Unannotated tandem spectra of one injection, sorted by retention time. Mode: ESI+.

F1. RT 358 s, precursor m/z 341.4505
79.0886 | 11; 81.1034 | 40; 93.1063 | 5; 95.1253 | 85; 96.1289 | 20; 109.1484 | 100; 110.1502 | 18; 117.0515 | 7; 121.1498 | 4; 124.8459 | 5; 159.1809 | 12; 174.1925 | 9; 176.1752 | 8; 229.1858 | 7; 339.4183 | 8

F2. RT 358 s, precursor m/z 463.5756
81.1038 | 3; 137.1541 | 4; 149.1596 | 8; 163.1446 | 3; 163.1790 | 5; 165.1608 | 100; 166.1651 | 7; 175.1856 | 3; 176.1564 | 3; 177.1682 | 6; 191.1875 | 5; 203.1924 | 9; 205.2104 | 13; 219.2303 | 5; 231.2358 | 4; 345.4280 | 6; 346.4295 | 3; 359.4442 | 4

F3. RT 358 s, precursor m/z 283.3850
79.0870 | 35; 81.1022 | 52; 109.1483 | 94; 121.1546 | 40; 122.1551 | 32; 125.1509 | 54; 128.1620 | 58; 133.1399 | 32; 135.1730 | 100; 142.1799 | 57; 149.1967 | 35; 153.1941 | 73; 156.2027 | 32; 167.2136 | 30; 200.2050 | 29; 230.7843 | 46; 241.2247 | 33; 243.2286 | 41

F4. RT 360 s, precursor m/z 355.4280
79.0864 | 5; 81.1009 | 9; 87.0782 | 20; 93.1072 | 3; 95.0872 | 43; 95.1241 | 7; 107.1325 | 4; 109.1438 | 9; 113.1052 | 100; 114.1111 | 4; 118.1356 | 5; 119.1354 | 4; 121.1499 | 4; 123.1658 | 4; 135.1705 | 3; 137.1533 | 5; 147.1750 | 6; 183.1539 | 3

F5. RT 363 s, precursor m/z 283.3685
83.1142 | 16; 109.1409 | 13; 112.8554 | 11; 139.1622 | 19; 180.1466 | 12; 185.1328 | 12; 199.1517 | 14; 207.1684 | 19; 213.1686 | 14; 215.1899 | 15; 222.1921 | 23; 223.2040 | 25; 236.2018 | 11; 241.2141 | 21; 242.7294 | 11; 252.2223 | 100; 252.7216 | 47; 264.2305 | 18

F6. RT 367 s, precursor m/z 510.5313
81.0955 | 3; 83.1109 | 2; 93.0986 | 3; 95.1149 | 6; 105.1028 | 4; 109.1359 | 7; 119.1221 | 3; 121.1395 | 4; 123.1568 | 4; 133.1429 | 5; 135.1589 | 8; 142.0713 | 100; 147.1632 | 15; 149.1797 | 6; 161.1837 | 12; 175.2030 | 6; 215.2470 | 3; 243.2867 | 3

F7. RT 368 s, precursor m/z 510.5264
81.0947 | 6; 91.0813 | 3; 95.1144 | 5; 109.1348 | 6; 119.1210 | 4; 121.1379 | 4; 123.1548 | 4; 133.1432 | 3; 135.1571 | 9; 142.0694 | 100; 147.1618 | 12; 149.1790 | 4; 161.1814 | 14; 175.2008 | 5; 203.2410 | 3; 215.2477 | 4; 243.2875 | 4; 510.5287 | 3

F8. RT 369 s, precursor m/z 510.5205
81.0925 | 5; 93.0959 | 2; 95.1127 | 5; 107.1188 | 4; 109.1335 | 5; 119.1216 | 4; 123.1519 | 3; 133.1408 | 6; 135.1565 | 6; 142.0682 | 100; 147.1609 | 11; 149.1764 | 3; 159.1637 | 3; 161.1804 | 10; 175.2012 | 6; 215.2423 | 3; 257.3059 | 3; 510.5241 | 3

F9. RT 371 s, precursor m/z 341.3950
79.0747 | 6; 80.0774 | 3; 81.0908 | 42; 83.1073 | 41; 84.1083 | 5; 85.0877 | 3; 95.1101 | 100; 96.1121 | 5; 97.1262 | 23; 109.1302 | 47; 111.1469 | 27; 121.1370 | 3; 123.1481 | 37; 125.1646 | 7; 137.1692 | 9; 147.1621 | 3; 151.1881 | 8; 323.3770 | 4

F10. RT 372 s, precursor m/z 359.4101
79.0757 | 6; 81.0907 | 67; 82.0934 | 5; 83.1068 | 33; 93.0940 | 5; 95.1100 | 100; 96.1147 | 6; 97.1267 | 38; 109.1291 | 64; 111.1451 | 24; 123.1490 | 31; 125.1651 | 11; 137.1681 | 12; 139.1834 | 4; 151.1887 | 5; 221.2824 | 5; 323.3749 | 14; 341.3946 | 8

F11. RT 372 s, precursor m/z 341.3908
79.0707 | 5; 81.0893 | 64; 82.0930 | 7; 83.1055 | 51; 93.0959 | 7; 95.1099 | 100; 97.1257 | 38; 103.0650 | 5; 109.1289 | 53; 111.1458 | 24; 123.1472 | 21; 125.1594 | 4; 137.1689 | 10; 151.1870 | 8; 193.2379 | 5; 283.2828 | 4; 339.3888 | 5; 341.3882 | 4

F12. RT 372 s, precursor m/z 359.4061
81.0899 | 84; 82.0934 | 4; 83.1058 | 38; 95.1091 | 100; 97.1254 | 34; 101.0840 | 4; 103.0659 | 7; 109.1280 | 59; 111.1446 | 25; 123.1471 | 41; 124.1545 | 4; 125.1628 | 10; 137.1668 | 16; 151.1852 | 14; 165.2027 | 4; 281.3533 | 22; 323.3748 | 11; 341.3938 | 5

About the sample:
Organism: Homo sapiens
Mass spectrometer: maXis
Study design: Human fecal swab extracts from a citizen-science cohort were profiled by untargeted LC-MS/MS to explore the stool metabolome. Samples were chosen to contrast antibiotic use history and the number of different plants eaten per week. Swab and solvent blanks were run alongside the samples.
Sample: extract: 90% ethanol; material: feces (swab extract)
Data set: AMG 500 09202016
Tags: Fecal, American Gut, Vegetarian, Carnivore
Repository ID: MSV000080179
